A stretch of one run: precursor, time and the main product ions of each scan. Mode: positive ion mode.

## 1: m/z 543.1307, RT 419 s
mz,intensity
200.0357,9
543.1248,100

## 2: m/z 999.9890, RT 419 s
mz,intensity
902.9164,6
996.8825,6
999.9774,100

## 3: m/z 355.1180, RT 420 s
mz,intensity
58.0644,25
74.0047,12
76.0349,6
85.0418,12
92.0203,6
97.0270,31
107.9866,6
112.0367,6
113.0340,19
116.0145,12
130.0477,31
131.0447,39
131.9859,6
132.0004,6
136.0609,35
144.0205,6
145.0257,6
162.0160,12
177.0298,100
179.0398,6
179.0511,25
208.9960,12
211.0202,6
217.0146,6
235.0231,31
250.0893,52

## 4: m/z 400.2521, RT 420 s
mz,intensity
86.0960,33
97.0270,100
98.0304,67
102.0513,100
103.0517,33
129.1055,67
136.0592,67
137.0461,33
137.0659,67
226.9674,33
235.0231,33
250.0915,100
251.0792,67
253.0313,33
299.0770,33

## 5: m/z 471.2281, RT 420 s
mz,intensity
142.0408,16
197.1012,16
215.1143,16
237.1304,16
338.1529,16
351.1387,16
384.1473,33
414.2052,16
426.1647,33
471.2222,100

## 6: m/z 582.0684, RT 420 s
mz,intensity
70.0646,60
97.0312,80
204.0947,20
227.0691,20
307.0198,40
307.0321,20
325.9926,20
370.0644,20
405.0023,40
405.0249,40
407.1770,20
565.2682,20
568.1719,100
580.4567,20

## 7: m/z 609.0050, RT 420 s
mz,intensity
167.0865,33
284.9773,33
342.1389,33
350.9860,33
359.9727,33
369.0055,33
448.9403,33
448.9671,100
591.2283,33
609.0010,67

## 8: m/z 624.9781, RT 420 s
mz,intensity
141.1028,33
142.0944,33
156.0654,33
169.0887,67
266.1483,67
369.1999,33
450.2275,33
582.2559,33
589.2346,33
589.2892,100
624.9801,67

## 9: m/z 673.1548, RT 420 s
mz,intensity
70.0634,67
155.0769,67
226.1066,33
226.1235,33
230.0965,33
252.0844,33
348.0672,67
348.0934,33
351.2019,67
436.1964,33
436.2169,33
470.2253,33
470.2435,33
470.2709,100
482.2090,33
616.2947,33
664.2856,33
664.8000,33
671.1995,33
671.2395,33

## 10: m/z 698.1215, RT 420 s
mz,intensity
348.0567,50
431.0055,50
514.0541,50
633.6201,50
649.0968,100
649.1218,50

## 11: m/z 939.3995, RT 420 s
mz,intensity
938.9536,20
939.0484,20
939.1603,20
939.2508,20
939.4532,100
939.5264,80
939.5953,20
939.7504,20

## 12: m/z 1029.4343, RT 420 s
mz,intensity
951.9506,100
1025.7415,100

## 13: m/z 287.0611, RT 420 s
mz,intensity
70.0658,100
71.0716,100

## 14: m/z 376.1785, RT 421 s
mz,intensity
70.0670,100
90.0562,100
101.0927,50
112.0904,50
116.0676,50
158.0944,100
164.0797,50
174.0697,100
175.1057,50
175.1187,100

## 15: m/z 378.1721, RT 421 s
mz,intensity
94.0249,25
116.0509,25
134.0979,50
178.0898,25
223.1059,100
223.1184,25

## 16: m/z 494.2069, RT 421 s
mz,intensity
70.0611,50
116.0631,50
126.0488,50
204.0909,100
255.0945,50
266.1531,50
273.1146,100
397.1651,100

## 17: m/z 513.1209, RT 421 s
mz,intensity
70.0611,33
180.8968,33
206.0509,33
384.0761,33
513.1248,100

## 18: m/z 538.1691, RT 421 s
mz,intensity
70.0658,25
281.0415,25
283.0499,25
417.0189,25
494.1255,100
494.1567,50
494.1754,75
538.1689,100

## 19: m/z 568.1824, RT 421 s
mz,intensity
550.1729,1
568.1826,100

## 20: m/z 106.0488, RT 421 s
mz,intensity
42.0333,100

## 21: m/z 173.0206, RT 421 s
mz,intensity
98.9842,100

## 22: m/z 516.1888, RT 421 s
mz,intensity
70.0657,100
396.1650,100
415.1347,100
454.1953,100

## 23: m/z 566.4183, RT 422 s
mz,intensity
216.9854,100
318.0265,100

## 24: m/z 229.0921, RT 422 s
mz,intensity
70.0669,100
84.0443,25
95.0564,50
111.0616,50
123.0611,50
137.0774,100
137.0889,75
165.0818,75
183.0842,25

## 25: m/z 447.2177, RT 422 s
mz,intensity
70.0634,23
112.0858,8
116.0629,8
116.0765,16
123.0486,8
144.0728,8
158.0889,8
175.1148,76
213.1218,8
255.0919,16
269.1114,8
269.1345,8
287.1305,8
368.1475,8
388.1595,16
429.1840,16
445.1432,16
447.2120,100

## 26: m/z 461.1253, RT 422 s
mz,intensity
104.1043,50
129.1055,100
216.1336,50
217.1450,100
258.1037,50
258.1195,100
341.0869,50
364.1545,50
374.0895,50
431.0901,50

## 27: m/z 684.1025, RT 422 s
mz,intensity
70.0646,16
97.0270,8
135.0334,8
152.0538,100
209.0569,8
227.0203,16
227.0394,16
227.0669,8
321.0588,32
339.0553,24
403.0533,16
421.0570,16
429.0793,24
515.0262,8
515.0581,24
533.0364,16
533.0624,16
633.6024,8
684.1048,8

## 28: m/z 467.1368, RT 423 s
mz,intensity
70.0622,50
157.1116,50
317.0653,50
437.1066,100
437.1389,50

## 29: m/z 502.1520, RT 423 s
mz,intensity
70.0598,50
282.0338,50
290.0309,50
382.1036,100
485.1140,50
500.6120,50

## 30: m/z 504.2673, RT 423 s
mz,intensity
304.0012,100
330.1718,100
486.2381,100

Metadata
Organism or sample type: Homo sapiens
Mass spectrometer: ABI Sciex 6600 TripleTOF
Run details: strain: PLC/PRF/5 (PLC) hepatocellular carcinoma cell line; material: Cultured cells; genotype: circLARP2 knockout; chromatography: HILIC; ACQUITY UPLC BEH Amide (100 x 2.1mm,1.7um)
Data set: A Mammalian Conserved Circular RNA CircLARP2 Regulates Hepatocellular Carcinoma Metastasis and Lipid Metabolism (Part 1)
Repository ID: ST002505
